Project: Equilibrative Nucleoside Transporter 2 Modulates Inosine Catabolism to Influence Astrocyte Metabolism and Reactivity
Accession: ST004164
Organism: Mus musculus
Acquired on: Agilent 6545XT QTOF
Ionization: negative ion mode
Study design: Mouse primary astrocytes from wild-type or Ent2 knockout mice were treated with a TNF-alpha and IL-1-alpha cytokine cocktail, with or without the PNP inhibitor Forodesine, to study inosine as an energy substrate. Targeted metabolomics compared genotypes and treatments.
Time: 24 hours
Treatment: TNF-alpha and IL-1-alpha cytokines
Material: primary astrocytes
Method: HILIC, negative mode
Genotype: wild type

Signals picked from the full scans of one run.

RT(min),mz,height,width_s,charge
0.13,83.0,7.9e2,4,-
0.13,98.9,1.2e4,5,-
0.13,100.9,3.8e3,4,-
0.23,234.0,3.6e2,41,-
0.38,73.0,4.7e2,16,-
0.81,695.3,6.1e2,3,-
0.82,220.9,7.0e3,1,-
0.82,222.9,4.0e3,1,-
0.82,250.1,6.4e2,2,-
0.82,165.0,6.3e2,2,-
0.82,59.0,5.3e3,2,-
0.82,389.3,5.1e3,2,1
0.82,374.2,1.6e3,2,-
0.82,434.3,1.1e3,2,-
0.82,293.2,8.3e2,3,-
0.83,265.1,1.5e3,3,-
0.85,473.2,6.9e2,2,-
0.87,1038.8,4.2e2,2,-
0.88,217.9,4.4e3,4,-
0.88,200.9,1.8e3,4,-
0.89,215.9,7.5e3,4,-
0.89,198.9,3.5e3,4,-
0.89,451.9,2.6e3,3,-
0.89,449.9,1.7e3,3,-
0.89,453.9,9.5e2,4,-
0.89,219.9,5.8e2,5,-
0.89,685.9,4.5e2,2,-
0.91,283.3,1.6e3,2,-
0.92,255.2,7.4e3,2,1
0.92,320.8,9.4e2,3,-
0.92,322.8,9.3e2,4,-
0.92,279.2,7.1e2,2,-
0.93,338.8,7.9e2,14,-
0.95,173.0,6.3e2,6,-
0.96,217.0,6.0e2,7,-
0.97,201.0,5.1e2,9,-
0.98,157.0,4.0e2,5,-
1.08,336.8,8.7e2,14,-
1.13,69.0,2.0e4,18,-
1.22,215.9,3.1e3,5,-
1.22,200.9,9.6e2,5,-
1.22,451.9,5.6e2,2,-
1.22,220.9,2.2e4,5,-
1.22,222.9,1.2e4,5,-
1.22,217.9,2.5e3,5,-
1.22,224.9,1.7e3,5,-
1.23,69.0,4.1e3,5,-
1.23,236.9,3.0e3,5,-
1.23,238.9,2.1e3,5,-
1.23,354.0,5.6e2,3,-
1.24,83.0,2.5e5,5,-
1.24,85.0,6.7e4,4,-
1.24,198.9,1.7e3,4,-
1.25,98.9,3.8e6,5,1
1.25,100.9,1.2e6,5,1
1.25,67.0,1.1e4,5,-
1.26,114.0,5.9e3,3,-
1.26,113.0,1.2e3,11,-
1.27,62.0,1.2e4,3,-
1.27,255.2,5.4e3,3,1
1.27,77.0,3.7e3,5,-
1.27,249.0,2.3e3,44,-
1.27,183.9,1.7e3,3,-
1.27,283.3,1.2e3,4,-
1.27,95.0,8.0e2,5,-
1.27,146.0,6.0e2,3,-
1.27,229.0,3.2e3,2,-
1.27,141.0,9.4e2,5,-
1.27,59.0,9.3e2,6,-
1.27,227.2,7.4e2,2,-
1.28,199.2,2.2e4,2,1
1.28,157.1,2.6e3,2,-
1.28,171.1,2.0e3,1,-
1.28,344.0,1.9e3,2,-
1.29,134.0,6.0e2,2,-
1.37,242.2,7.9e2,3,-
1.41,77.0,5.3e2,5,-
1.41,87.0,3.5e2,4,-
1.43,171.1,1.1e3,6,-
1.46,78.9,7.2e2,6,-
1.46,80.9,7.1e2,5,-
1.46,229.0,4.5e2,6,-
1.48,344.0,4.5e2,6,-
1.51,239.0,4.3e3,6,1
1.52,130.0,1.1e3,7,-
1.52,124.0,9.6e2,6,-
1.53,241.0,3.6e2,5,-
1.57,97.1,4.1e2,8,-
1.59,339.0,3.7e2,11,-
1.63,217.0,4.3e2,34,-
1.68,134.0,1.6e3,9,-
1.71,66.0,3.8e2,28,-
1.72,103.0,3.8e2,12,-
1.73,141.0,1.3e3,19,-
1.76,59.0,8.1e2,24,-
1.79,121.0,9.9e2,33,-
1.79,83.1,5.0e2,12,-
1.80,77.0,3.9e2,25,-
1.83,201.0,3.6e2,6,-
1.84,119.0,7.9e2,43,-
1.85,129.1,1.5e3,11,-
1.86,87.0,5.6e2,8,-
1.88,198.0,6.7e3,3,-
1.88,181.0,6.6e2,5,-
1.89,134.9,2.3e3,3,-
1.89,200.0,2.1e3,5,-
1.89,92.9,2.1e3,2,-
1.89,94.9,1.2e3,2,-
1.89,146.0,8.4e2,2,-
1.89,136.9,7.7e2,2,-
1.90,258.9,2.6e3,2,-
1.90,257.9,6.0e2,4,-
1.91,199.0,1.4e3,3,-
1.92,97.0,1.5e3,9,-
1.92,53.0,3.9e2,3,-
2.06,199.0,1.1e3,4,-
2.08,136.9,7.0e2,6,-
2.09,258.9,2.9e3,5,1
2.09,257.9,6.8e2,6,-
2.10,83.0,1.5e4,8,-
2.10,85.0,4.4e3,10,-
2.10,134.9,1.7e3,8,-
2.10,146.0,1.3e3,7,-
2.11,98.9,2.6e5,34,1
2.11,92.9,2.0e3,8,-
2.11,232.9,4.9e2,3,-
2.11,94.9,1.1e3,11,-
2.11,67.0,7.3e2,32,-
2.12,160.8,3.7e2,6,-
2.15,162.8,4.3e2,6,-
2.16,66.0,3.9e2,8,-
2.18,157.0,5.3e2,5,-
2.20,164.1,4.3e2,6,-
2.25,89.0,1.0e3,6,-
2.35,130.1,1.0e3,16,-
2.36,260.1,2.1e3,5,-
2.36,159.1,7.0e2,4,-
2.37,216.1,8.9e2,5,-
2.40,218.1,6.2e2,5,-
2.41,141.0,8.8e2,6,-
2.44,65.0,4.2e2,3,-
2.49,214.0,7.0e4,4,1
2.49,197.0,2.0e3,4,-
2.49,451.0,8.5e2,3,-
2.49,134.1,8.4e2,5,-
2.49,453.0,5.1e2,3,-
2.49,89.0,5.1e2,2,-
2.49,127.0,4.8e2,2,-
2.49,153.0,3.7e2,5,-
2.50,117.0,1.0e3,5,-
2.50,140.0,5.0e2,5,-
2.51,236.0,6.4e2,7,-
2.51,72.0,6.6e2,7,-
2.54,151.0,1.6e3,5,-
2.56,148.0,7.9e2,4,-
2.56,334.1,6.2e2,4,-
2.57,219.0,9.3e2,3,-
2.58,212.0,4.1e2,2,-
2.60,128.0,9.8e3,3,1
2.60,237.1,7.4e2,2,-
2.62,199.0,5.6e2,4,-
2.63,154.9,3.6e2,6,-
2.67,77.0,2.1e3,66,-
2.67,271.0,2.0e3,11,-
2.67,77.0,1.2e3,41,-
2.67,249.0,8.7e2,3,-
2.69,190.0,5.5e2,43,-
2.69,82.0,4.2e2,6,-
2.70,121.0,3.2e3,47,-
2.70,95.0,8.7e2,46,-
2.71,146.0,1.2e3,35,-
2.71,165.0,1.0e3,21,-
2.86,206.0,4.3e2,13,-
2.87,141.0,9.5e2,7,-
2.89,180.1,4.1e2,13,-
2.94,116.1,5.7e2,14,-
2.94,85.0,5.0e2,4,-
2.94,154.9,3.9e2,9,-
3.03,124.0,4.5e4,6,1
3.03,128.0,3.2e3,4,-
3.03,271.0,2.0e3,5,-
3.04,80.0,1.4e4,6,-
3.04,82.0,7.1e2,5,-
3.04,249.0,5.6e2,2,-
3.11,173.0,4.0e2,9,-
3.11,181.1,6.7e2,8,-
3.13,217.0,1.4e3,25,-
3.14,249.0,1.9e3,71,-
3.14,114.1,6.8e2,11,-
3.16,201.0,8.6e2,23,-
3.16,154.9,6.4e2,11,-
3.21,173.0,1.1e3,11,-
3.26,350.9,4.8e2,2,-
3.27,119.0,4.9e3,2,-
3.27,294.9,1.3e3,4,-
3.28,141.0,2.8e3,4,-
3.28,392.9,2.4e3,4,-
3.28,394.9,6.0e2,5,-
3.28,644.8,4.9e2,3,-
3.29,490.9,1.6e3,5,-
